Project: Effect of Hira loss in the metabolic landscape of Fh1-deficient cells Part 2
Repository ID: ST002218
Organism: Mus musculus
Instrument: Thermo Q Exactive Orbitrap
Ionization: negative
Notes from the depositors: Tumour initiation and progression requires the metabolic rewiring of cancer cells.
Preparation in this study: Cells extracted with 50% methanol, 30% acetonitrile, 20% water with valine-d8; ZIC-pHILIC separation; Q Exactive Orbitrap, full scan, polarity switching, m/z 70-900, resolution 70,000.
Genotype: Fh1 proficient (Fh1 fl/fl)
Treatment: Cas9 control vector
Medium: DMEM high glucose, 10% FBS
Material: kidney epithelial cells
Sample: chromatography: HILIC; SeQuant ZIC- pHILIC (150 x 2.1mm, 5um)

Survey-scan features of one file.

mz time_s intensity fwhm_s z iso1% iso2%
143.035 798 1.1e5 168 - - -
264.161 798 7.5e4 159 - - -
370.979 799 4.3e5 14 - - -
380.940 799 1.9e5 16 - - -
84.009 801 6.9e5 16 - - -
305.069 801 5.1e5 9 2 31 -
284.911 801 5.0e5 18 1 13 -
98.967 801 2.8e5 81 - - -
709.122 801 2.4e5 9 1 27 -
371.538 803 8.0e5 10 2 27 -
117.020 803 6.6e5 10 - - -
842.063 803 8.8e4 9 - - -
744.085 804 8.6e5 10 1 27 8
88.988 804 7.1e5 9 - - -
588.075 804 5.0e5 9 1 19 -
239.129 804 7.7e4 45 - - -
216.928 805 6.3e5 30 - - -
275.088 805 2.3e5 8 - - -
219.164 805 1.2e5 319 - - -
186.965 805 1.0e5 9 - - -
98.956 807 4.1e5 24 - - -
194.906 807 1.3e5 18 - - -
149.097 807 1.0e5 308 - - -
198.918 808 1.5e5 154 - - -
134.895 808 1.5e5 5 - - -
359.050 808 1.0e5 8 - - -
352.968 808 1.0e5 6 - - -
73.029 809 6.1e5 43 - - -
93.019 809 1.2e5 288 - - -
264.951 809 7.3e4 5 - - -
266.900 810 2.2e5 9 - - -
74.991 810 1.8e5 334 - - -
292.914 810 1.8e5 22 - - -
138.020 812 8.5e5 16 - - -
176.926 812 2.6e5 8 - - -
174.937 812 2.3e5 19 - - -
359.040 812 1.8e5 8 - - -
434.854 812 8.2e4 14 - - -
247.057 813 4.8e5 9 - - -
97.960 813 2.5e5 13 - - -
176.917 813 2.5e5 8 - - -
465.982 813 2.4e5 17 1 14 -
254.904 813 2.2e5 20 - - -
345.025 813 1.1e5 8 - - -
173.082 813 7.3e4 189 - - -
195.927 814 3.2e5 8 - - -
308.048 814 2.1e5 9 - - -
118.942 814 1.6e5 10 - - -
314.886 814 1.4e5 8 - - -
336.868 814 1.1e5 5 - - -
229.046 814 1.1e5 9 - - -
218.905 814 1.0e5 8 - - -
84.009 815 6.6e5 8 - - -
216.919 815 4.8e5 10 - - -
196.885 815 4.6e5 23 - - -
314.896 815 4.1e5 11 - - -
336.878 815 9.0e4 13 - - -
85.030 817 7.3e5 34 - - -
111.009 817 5.1e5 10 - - -
96.009 817 4.1e5 66 - - -
412.871 817 1.2e5 35 - - -
294.862 818 1.2e5 24 - - -
219.167 818 1.1e5 71 - - -
138.020 819 7.3e5 8 - - -
78.959 819 7.3e5 13 - - -
352.959 819 1.3e5 6 - - -
370.969 819 9.1e4 8 - - -
89.024 820 8.7e5 17 - - -
73.030 820 5.5e5 11 - - -
125.097 820 1.4e5 334 - - -
273.002 820 7.6e4 8 - - -
84.009 822 6.5e5 8 1 5 -
244.997 822 9.1e4 9 - - -
169.066 822 8.1e4 88 - - -
580.939 823 7.4e5 17 1 16 6
602.922 823 7.3e5 20 - - -
402.995 823 5.2e5 19 1 10 -
251.962 823 4.1e5 18 2 23 -
700.894 823 2.5e5 18 - - -
678.916 823 1.3e5 17 - - -
493.946 823 1.2e5 14 2 39 -
300.950 823 9.9e4 11 - - -
526.912 823 7.3e4 14 - - -
504.929 824 7.2e5 19 1 26 23
170.997 824 5.8e5 191 - - -
618.887 824 8.1e4 22 - - -
542.932 824 8.1e4 11 - - -
154.966 826 5.4e5 20 - - -
178.884 826 3.2e5 74 - - -
197.895 826 2.9e5 83 - - -
284.911 826 2.3e5 20 - - -
296.820 826 2.1e5 11 - - -
290.968 826 2.0e5 10 - - -
504.945 826 1.9e5 22 - - -
372.985 826 1.8e5 14 - - -
194.900 826 1.7e5 9 - - -
520.909 826 7.5e4 19 - - -
651.901 826 7.3e4 9 - - -
275.018 827 2.9e5 34 - - -
624.903 827 1.0e5 22 - - -
137.001 827 8.0e4 81 - - -
442.017 828 8.9e5 19 1 11 -
115.040 828 4.3e5 20 - - -
101.024 828 4.2e5 46 - - -
722.878 828 1.2e5 24 - - -
334.880 828 1.1e5 43 - - -
539.995 828 7.4e4 19 - - -
390.901 829 8.8e4 36 - - -
84.009 831 6.7e5 5 - - -
73.029 831 5.5e5 6 - - -
87.009 831 4.8e5 24 - - -
604.071 831 3.4e5 9 1 18 -
134.895 832 3.2e5 5 - - -
282.962 832 1.2e5 42 - - -
292.924 833 6.5e5 44 - - -
85.030 833 4.6e5 13 - - -
288.987 833 1.5e5 15 - - -
624.891 833 9.9e4 19 - - -
377.013 834 1.1e5 23 - - -
170.028 834 8.0e4 241 - - -
191.011 836 1.3e5 18 - - -
111.009 837 9.1e5 48 - - -
116.929 837 5.4e5 11 - - -
223.028 837 8.8e4 94 - - -
205.035 838 1.5e5 14 - - -
406.035 838 1.1e5 114 - - -
699.915 842 1.3e5 20 - - -
78.959 843 4.7e5 9 - - -
677.932 843 8.2e4 16 - - -
300.458 843 7.5e4 24 - - -
601.938 845 2.0e5 18 - - -
503.946 845 1.3e5 27 - - -
251.470 846 2.5e5 17 2 37 -
138.020 847 7.8e5 28 - - -
579.955 847 2.6e5 23 1 10 -
191.012 847 1.6e5 19 - - -
78.959 848 5.2e5 10 - - -
116.929 848 4.8e5 5 - - -
115.040 848 4.3e5 23 - - -
98.967 848 2.7e5 9 - - -
87.009 850 4.3e5 6 - - -
422.088 850 1.6e5 9 - - -
503.961 850 1.1e5 22 - - -
532.843 850 8.9e4 71 - - -
85.030 852 4.5e5 18 - - -
153.067 852 2.1e5 14 - - -
84.009 854 6.7e5 24 - - -
73.030 854 5.7e5 9 - - -
89.025 855 9.0e5 20 - - -
191.011 855 1.7e5 23 - - -
147.030 861 2.7e5 18 - - -
434.865 861 1.2e5 106 - - -
78.959 862 4.6e5 43 - - -
94.981 864 8.2e5 42 - - -
84.009 864 6.6e5 34 - - -
601.011 864 2.8e5 9 1 21 -
698.987 864 1.9e5 11 1 24 -
720.969 864 9.1e4 10 - - -
796.964 864 8.3e4 10 - - -
622.992 864 8.1e4 10 - - -
85.030 865 4.6e5 9 - - -
289.010 865 7.3e4 9 - - -
87.009 868 4.4e5 13 - - -
339.992 869 1.1e5 46 - - -
458.949 869 1.1e5 46 - - -
138.020 870 7.8e5 11 - - -
115.040 870 4.4e5 20 - - -
152.927 870 1.2e5 88 - - -
191.011 870 1.1e5 80 - - -
254.913 873 2.6e5 90 - - -
220.900 873 1.5e5 84 - - -
360.971 874 9.3e4 95 - - -
87.009 876 4.8e5 9 - - -
105.936 876 1.1e5 19 - - -
102.064 878 4.0e5 24 - - -
118.952 878 2.0e5 227 - - -
89.024 879 8.8e5 11 - - -
111.009 879 6.6e5 28 - - -
159.066 880 1.3e5 328 - - -
89.025 884 8.5e5 10 - - -
521.984 884 8.4e5 37 1 13 5
100.986 884 3.2e5 161 - - -
102.064 885 4.3e5 8 - - -
543.951 885 1.5e5 36 1 27 -
641.943 887 7.9e4 36 - - -
87.009 888 4.6e5 22 - - -
238.911 892 1.4e5 81 - - -
180.952 894 7.2e4 174 - - -
138.020 895 7.2e5 9 - - -
115.040 895 4.3e5 25 - - -
102.064 895 4.1e5 17 - - -
73.030 897 5.7e5 42 - - -
274.872 898 1.9e5 57 - - -
117.929 899 1.7e5 140 - - -
134.895 899 1.2e5 27 - - -
216.854 899 1.1e5 5 - - -
180.842 899 8.2e4 32 - - -
89.025 902 8.7e5 27 - - -
78.959 902 3.4e5 11 - - -
238.898 902 7.6e4 42 - - -
102.064 903 3.9e5 5 - - -
209.009 903 7.5e4 10 - - -
73.030 904 5.6e5 5 - - -
323.146 904 1.1e5 15 - - -
84.009 906 6.4e5 71 - - -
101.024 906 3.9e5 16 - - -
112.937 906 1.1e5 29 - - -
106.041 907 1.5e5 5 - - -
143.916 907 9.9e4 52 - - -
114.934 907 7.7e4 76 - - -
111.009 909 6.3e5 33 - - -
73.030 912 5.7e5 17 - - -
156.067 913 9.8e4 308 - - -
265.057 915 5.2e5 13 1 7 -
195.051 915 1.2e5 20 - - -
428.017 915 9.9e4 72 - - -
456.848 915 8.5e4 22 - - -
239.140 916 3.9e5 221 - - -
285.135 916 3.1e5 229 1 18 -
164.035 916 1.5e5 208 - - -
243.075 916 1.5e5 11 - - -
287.039 916 1.2e5 15 - - -
238.109 916 1.2e5 242 - - -
185.091 916 9.3e4 14 - - -
115.921 916 8.0e4 10 - - -
293.176 917 2.8e5 262 1 23 -
140.072 917 1.4e5 163 - - -
158.082 917 8.9e4 315 - - -
85.030 918 4.4e5 25 1 7 -
78.959 918 3.0e5 6 - - -
336.888 918 2.1e5 107 - - -
385.016 918 1.9e5 14 - - -
195.906 918 1.6e5 108 - - -
313.186 918 1.3e5 13 - - -
184.061 918 7.6e4 170 - - -
102.064 920 4.3e5 22 - - -
89.025 921 8.5e5 6 - - -
138.020 921 7.4e5 15 - - -
87.009 922 4.4e5 17 - - -
101.024 923 3.9e5 23 - - -
88.040 925 2.7e5 161 - - -
136.962 925 1.0e5 238 - - -
87.009 926 4.5e5 9 - - -
89.025 927 8.6e5 14 - - -
73.030 931 5.7e5 14 - - -
117.020 931 5.5e5 8 - - -
112.937 931 3.5e5 8 - - -
91.040 931 2.9e5 271 - - -
74.994 932 1.0e5 191 - - -
103.015 934 1.2e5 305 - - -
196.976 935 2.2e5 9 - - -
87.009 936 4.5e5 9 - - -
85.030 936 4.3e5 11 - - -
101.024 936 3.7e5 9 - - -
73.030 939 5.2e5 9 - - -
391.041 939 1.6e5 15 - - -
241.145 939 1.2e5 168 - - -
94.981 940 8.7e5 52 - - -
131.083 940 6.0e5 13 1 5 -
235.079 940 1.3e5 15 - - -
413.023 940 1.0e5 16 - - -
170.082 940 7.2e4 177 - - -
195.086 941 4.6e5 13 1 7 -
271.082 941 3.7e5 14 1 7 -
98.967 941 2.5e5 215 - - -
315.046 941 1.5e5 16 - - -
369.198 941 1.5e5 10 - - -
347.216 941 1.2e5 10 - - -
445.193 941 1.1e5 9 - - -
174.102 941 9.0e4 13 - - -
178.060 941 8.6e4 14 - - -
467.176 941 7.5e4 10 - - -
115.040 943 4.4e5 46 - - -
293.064 943 3.9e5 15 - - -
384.193 943 1.4e5 13 - - -
156.078 943 1.0e5 10 - - -
369.059 943 8.7e4 14 - - -
101.024 945 3.8e5 38 - - -
138.020 946 7.4e5 15 - - -
111.009 948 3.3e5 32 1 8 -
85.030 950 4.4e5 8 - - -
87.009 950 4.2e5 13 - - -
94.981 951 8.2e5 6 - - -
73.030 951 5.3e5 8 - - -
115.040 953 4.1e5 23 - - -
102.064 953 3.7e5 5 - - -
89.025 959 8.3e5 14 - - -
94.030 959 7.8e4 182 - - -
85.030 960 4.1e5 9 1 6 -
78.959 960 2.3e5 8 - - -
73.030 963 5.4e5 20 - - -
87.009 965 4.4e5 13 - - -
138.020 967 7.3e5 10 - - -
78.959 967 2.0e5 5 - - -
102.064 968 4.2e5 61 - - -
127.015 968 2.7e5 335 - - -
94.981 969 8.3e5 51 - - -
85.030 969 4.4e5 13 - - -
87.009 971 4.3e5 8 - - -
80.917 971 1.9e5 119 - - -
238.898 971 7.3e4 69 - - -
78.959 972 2.2e5 18 - - -
136.950 972 1.1e5 181 - - -
138.020 973 7.3e5 24 - - -
84.009 973 5.8e5 13 - - -
100.986 974 3.9e5 18 - - -
176.942 974 1.2e5 113 - - -
156.949 976 1.0e5 115 - - -
73.030 978 5.3e5 6 - - -
286.013 978 1.3e5 115 - - -
100.986 980 4.0e5 17 - - -
89.025 985 8.5e5 14 - - -
73.030 985 5.3e5 10 - - -
115.040 985 4.1e5 19 - - -
85.030 987 4.3e5 20 - - -
101.024 987 3.8e5 13 - - -
94.993 988 4.1e5 82 - - -
89.025 991 8.0e5 10 - - -
106.041 991 1.0e5 8 - - -
192.920 992 1.0e5 110 - - -
78.959 994 2.2e5 12 - - -
94.993 995 4.5e5 15 - - -
138.020 997 7.0e5 5 - - -
143.916 999 4.5e5 5 - - -
99.926 999 2.5e5 5 - - -
140.919 1000 1.2e5 116 - - -
85.030 1004 3.9e5 9 - - -
307.995 1004 7.3e4 114 - - -
89.025 1005 8.2e5 9 - - -
106.041 1005 9.0e4 10 - - -
101.024 1006 3.9e5 14 - - -
73.030 1008 5.4e5 22 - - -
99.926 1008 2.3e5 5 - - -
94.993 1010 4.2e5 5 - - -
78.959 1010 1.8e5 14 - - -
260.892 1010 1.5e5 114 - - -
142.917 1010 1.3e5 116 - - -
115.040 1011 4.0e5 5 - - -
90.971 1011 2.6e5 250 - - -
101.024 1013 3.8e5 8 - - -
106.041 1013 1.4e5 8 - - -
113.036 1013 1.1e5 177 - - -
83.025 1013 8.2e4 9 - - -
73.030 1015 5.1e5 9 - - -
102.065 1017 3.4e5 11 - - -
98.025 1018 6.8e5 136 - - -
94.981 1019 8.8e5 15 - - -
117.019 1019 5.9e5 70 - - -
206.047 1019 1.3e5 124 - - -
146.013 1019 8.8e4 253 - - -
94.993 1020 4.8e5 10 - - -
94.981 1024 7.9e5 8 - - -
89.025 1026 8.5e5 12 - - -
106.041 1026 8.0e4 9 - - -
115.040 1027 4.1e5 15 - - -
138.020 1028 7.1e5 31 - - -
73.030 1028 5.8e5 76 - - -
140.966 1029 9.2e4 89 - - -
101.024 1031 3.6e5 17 - - -
121.051 1031 7.8e4 56 - - -
85.030 1032 4.3e5 22 1 5 -
87.009 1032 4.1e5 13 - - -
102.056 1032 2.9e5 23 - - -
250.037 1033 7.5e4 112 - - -
102.064 1034 4.0e5 4 - - -
101.024 1034 3.7e5 9 1 7 -
78.919 1036 1.6e5 116 - - -
115.040 1037 4.0e5 8 - - -
85.030 1037 3.9e5 12 - - -
89.025 1040 8.4e5 9 - - -
180.958 1044 1.1e5 61 - - -
138.020 1045 6.9e5 12 - - -
94.993 1045 5.2e5 24 - - -
78.959 1045 1.6e5 28 - - -
156.943 1046 1.3e5 125 - - -
101.024 1047 3.6e5 9 - - -
118.051 1047 1.9e5 46 - - -
94.981 1050 8.3e5 24 - - -
120.972 1050 1.2e5 92 - - -
158.944 1051 2.9e5 118 - - -
94.993 1052 5.4e5 9 - - -
85.030 1054 4.0e5 19 - - -
102.056 1056 2.8e5 30 - - -
146.966 1058 1.4e5 9 - - -
246.930 1058 1.1e5 38 - - -
200.958 1058 9.1e4 38 - - -
300.885 1058 9.0e4 61 - - -
87.009 1059 4.3e5 27 - - -
224.916 1059 4.2e5 46 - - -
264.909 1059 2.6e5 22 - - -
312.012 1059 1.1e5 29 - - -
266.929 1059 1.0e5 18 - - -
304.901 1059 8.6e4 6 - - -
149.044 1059 8.1e4 284 - - -
328.880 1059 7.4e4 9 - - -
312.902 1059 7.2e4 8 - - -
436.845 1060 2.7e5 5 - - -
370.873 1060 2.6e5 8 - - -
330.881 1060 2.3e5 8 - - -
458.827 1060 1.3e5 5 - - -
